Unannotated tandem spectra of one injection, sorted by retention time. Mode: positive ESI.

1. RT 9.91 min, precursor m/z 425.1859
122.0950 (999), 190.0649 (415), 233.1075 (371), 288.1577 (205), 123.1025 (151), 231.0915 (126), 108.0796 (119), 137.0585 (79), 124.1112 (60), 179.0703 (50), 120.0809 (46), 259.1245 (38), 261.1395 (33), 178.0662 (33), 164.0490 (31)

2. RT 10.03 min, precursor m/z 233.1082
162.0466 (999), 150.0338 (401), 133.0434 (380), 190.0648 (348), 115.0535 (348), 138.0332 (185), 188.0498 (140), 142.0641 (136), 135.0583 (131), 163.0525 (126), 175.0425 (122), 178.0656 (115), 109.0438 (108), 149.0377 (90), 111.0223 (83), 122.0378 (80), 141.0550 (77), 145.0450 (73), 134.0507 (63), 148.0546 (58), 176.0470 (52), 127.0517 (46), 101.0378 (41), 136.0538 (40), 147.0455 (38), 107.0730 (37), 121.0428 (35), 136.0291 (35), 161.0617 (33), 146.0455 (33), 117.0571 (32)

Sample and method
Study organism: Environmental
Instrument: Agilent 6545 LC/Q-TOF
Sample: medium: GAM medium
Project: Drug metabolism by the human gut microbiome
